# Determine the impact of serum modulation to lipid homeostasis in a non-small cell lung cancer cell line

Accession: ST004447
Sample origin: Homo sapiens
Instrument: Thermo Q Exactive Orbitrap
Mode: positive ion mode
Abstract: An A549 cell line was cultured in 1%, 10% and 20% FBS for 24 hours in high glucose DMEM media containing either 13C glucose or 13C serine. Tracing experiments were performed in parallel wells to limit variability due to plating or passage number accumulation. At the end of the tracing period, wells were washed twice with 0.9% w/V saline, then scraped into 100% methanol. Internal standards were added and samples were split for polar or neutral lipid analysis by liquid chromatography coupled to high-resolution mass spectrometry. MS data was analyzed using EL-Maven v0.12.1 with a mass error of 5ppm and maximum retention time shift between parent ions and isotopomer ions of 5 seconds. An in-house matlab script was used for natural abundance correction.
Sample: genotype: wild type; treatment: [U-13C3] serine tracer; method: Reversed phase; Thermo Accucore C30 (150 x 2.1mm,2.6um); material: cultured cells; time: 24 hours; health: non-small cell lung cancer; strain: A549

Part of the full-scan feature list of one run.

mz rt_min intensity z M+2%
528.373 22.29 7.7e4 - -
682.698 22.30 1.6e5 1 -
724.717 22.30 1.3e5 1 -
887.730 22.31 1.0e5 - -
944.754 22.31 8.0e4 - -
943.757 22.31 7.9e4 - -
742.693 22.32 1.0e5 1 -
918.754 22.36 1.9e5 - -
1396.885 22.36 1.3e5 2 -
565.539 22.39 2.2e5 - -
794.723 22.40 8.8e4 - -
842.723 22.45 1.4e5 - -
729.636 22.46 2.3e5 1 -
755.652 22.46 1.9e5 1 -
750.697 22.47 4.6e5 1 16
689.643 22.47 8.8e4 - -
451.414 22.47 8.8e4 - -
999.741 22.49 1.5e5 1 -
533.528 22.49 1.1e5 - -
745.707 22.50 3.0e5 1 -
880.739 22.50 1.4e5 - -
973.725 22.51 2.0e5 1 41
906.755 22.51 1.2e5 - -
926.757 22.53 2.3e5 - -
745.632 22.53 1.8e5 1 -
797.662 22.53 1.3e5 - -
771.647 22.53 1.3e5 - -
896.755 22.53 1.9e5 1 -
384.193 22.53 1.0e5 - -
311.294 22.54 2.2e5 - -
818.723 22.55 4.1e5 - -
617.547 22.55 2.1e5 1 -
927.761 22.55 1.4e5 - -
919.758 22.55 1.2e5 - -
559.557 22.55 1.1e5 - -
798.666 22.55 8.3e4 - -
870.740 22.56 2.9e5 1 -
582.564 22.56 1.8e5 - -
738.732 22.59 8.2e4 - -
868.739 22.60 3.0e5 - -
628.374 22.60 1.1e5 - -
941.817 22.60 8.3e4 - -
729.636 22.61 2.3e5 - -
425.399 22.61 1.4e5 - -
703.621 22.63 3.0e5 1 -
819.727 22.63 2.2e5 - -
889.785 22.63 9.4e4 - -
663.628 22.64 1.3e5 1 -
549.416 22.65 1.0e5 - -
639.629 22.65 8.1e4 - -
289.059 22.67 8.1e4 - -
866.780 22.70 8.7e4 - -
944.770 22.72 3.0e5 1 -
589.603 22.72 1.8e5 - -
1001.756 22.72 8.4e4 - -
975.740 22.74 1.3e5 1 -
884.754 22.75 8.8e4 - -
806.668 22.76 5.4e5 1 13
875.729 22.76 5.2e5 1 -
813.769 22.76 5.0e5 1 -
500.472 22.76 2.6e5 1 -
941.816 22.76 1.0e5 - -
874.931 22.76 9.7e4 1 -
922.724 22.76 9.6e4 - -
915.801 22.77 1.2e5 1 -
789.688 22.77 1.1e5 - -
556.297 22.77 8.2e4 - -
784.732 22.78 5.6e5 - -
925.725 22.80 5.0e5 1 27
902.748 22.80 3.0e5 1 -
941.698 22.80 1.6e5 1 -
889.785 22.80 1.4e5 1 -
602.589 22.80 1.2e5 - -
1186.288 22.80 9.6e4 - -
628.586 22.80 8.7e4 - -
998.286 22.80 7.7e4 1 -
915.683 22.81 2.4e5 1 -
906.671 22.81 7.7e4 - -
806.723 22.82 2.4e5 1 -
908.748 22.82 2.0e5 1 -
901.646 22.82 1.7e5 1 -
873.693 22.83 4.1e5 1 -
780.707 22.84 2.1e5 1 -
845.741 22.84 2.0e5 1 -
523.489 22.84 8.4e4 - -
889.667 22.84 1.3e5 - -
910.257 22.84 8.3e4 - -
754.691 22.85 2.6e5 1 -
460.276 22.85 7.8e4 - -
1022.816 22.87 5.7e5 1 29
844.738 22.87 3.0e5 - -
550.593 22.87 1.4e5 1 -
832.738 22.88 1.5e5 - -
951.740 22.88 1.1e5 - -
1001.757 22.91 1.1e5 1 -
708.722 22.91 9.9e4 - -
796.739 22.92 5.8e5 1 15
915.802 22.92 9.7e4 1 -
752.749 22.93 8.9e4 - -
712.681 22.97 1.0e5 - -
770.723 22.98 3.7e5 1 -
882.755 22.98 9.7e4 - -
977.757 23.01 8.5e4 - -
661.660 23.02 9.7e4 - -
1018.286 23.03 1.4e5 - -
901.724 23.06 1.4e5 - -
1019.285 23.07 8.6e4 - -
875.708 23.08 1.4e5 1 -
934.785 23.10 5.5e5 1 21
908.770 23.11 6.0e5 - -
762.603 23.11 2.5e5 1 -
610.595 23.11 1.3e5 - -
575.501 23.11 1.1e5 - -
913.724 23.11 9.8e4 1 -
303.195 23.11 8.7e4 - -
939.741 23.11 8.1e4 - -
841.668 23.12 1.7e5 1 -
909.773 23.14 4.0e5 - -
549.487 23.14 2.3e5 1 -
549.416 23.14 8.9e4 - -
925.790 23.15 2.5e5 1 -
815.652 23.15 1.7e5 - -
1003.770 23.15 8.7e4 1 -
882.754 23.16 1.7e5 1 -
521.456 23.16 1.4e5 - -
929.743 23.16 9.4e4 - -
903.727 23.17 8.9e4 1 -
972.801 23.18 5.9e5 1 -
996.800 23.18 2.1e5 1 -
523.472 23.18 1.6e5 1 -
816.656 23.18 8.0e4 - -
924.789 23.19 5.7e5 - -
773.662 23.19 4.1e5 1 -
495.441 23.19 1.0e5 - -
899.774 23.19 2.7e5 1 -
928.744 23.19 1.7e5 - -
1055.797 23.19 1.5e5 - -
1054.796 23.19 1.2e5 - -
789.637 23.19 8.7e4 - -
390.110 23.19 8.6e4 - -
547.471 23.19 8.0e4 - -
381.297 23.19 7.9e4 - -
867.683 23.21 8.8e4 - -
851.709 23.22 3.7e5 1 -
902.726 23.22 1.1e5 - -
1056.795 23.23 1.1e5 1 -
943.714 23.23 9.2e4 - -
1058.294 23.23 8.1e4 - -
810.755 23.26 1.0e5 - -
311.164 23.26 9.3e4 - -
523.452 23.26 8.3e4 - -
561.560 23.28 1.2e5 - -
1024.831 23.29 3.0e5 1 -
894.811 23.29 7.7e4 - -
1292.311 23.30 7.8e4 - -
757.667 23.32 2.0e5 1 -
313.273 23.33 7.8e4 - -
731.652 23.34 3.3e5 1 -
691.659 23.35 1.1e5 - -
986.815 23.35 8.1e4 - -
453.429 23.36 1.4e5 - -
1050.846 23.37 1.8e5 1 -
878.729 23.38 1.0e5 - -
1091.304 23.39 9.3e4 - -
910.785 23.40 2.4e5 - -
1091.804 23.40 2.0e5 2 -
884.770 23.40 1.3e5 - -
1052.852 23.40 7.7e4 - -
972.800 23.41 4.0e5 1 -
1000.832 23.41 2.7e5 - -
928.773 23.42 2.4e5 1 -
976.827 23.42 2.1e5 1 -
297.185 23.42 8.6e4 - -
603.534 23.42 7.8e4 - -
969.729 23.43 3.2e5 1 23
911.788 23.43 1.7e5 1 -
327.141 23.43 7.7e4 - -
453.238 23.44 8.7e4 - -
860.769 23.45 5.3e5 1 23
683.600 23.45 1.6e5 - -
586.336 23.45 1.0e5 - -
694.328 23.45 1.0e5 - -
1292.311 23.45 1.0e5 - -
438.306 23.46 8.1e4 - -
705.581 23.47 1.7e5 1 -
577.517 23.47 1.4e5 - -
984.276 23.47 1.1e5 - -
865.725 23.47 9.6e4 - -
688.586 23.47 9.6e4 - -
836.237 23.47 8.9e4 - -
838.784 23.47 7.7e4 - -
954.790 23.48 4.6e5 1 32
839.709 23.48 1.6e5 1 -
617.634 23.48 1.2e5 - -
738.603 23.48 1.0e5 - -
572.307 23.48 8.5e4 - -
1073.306 23.48 8.2e4 - -
841.800 23.49 5.0e5 1 -
556.534 23.49 2.7e5 1 -
551.502 23.49 1.2e5 - -
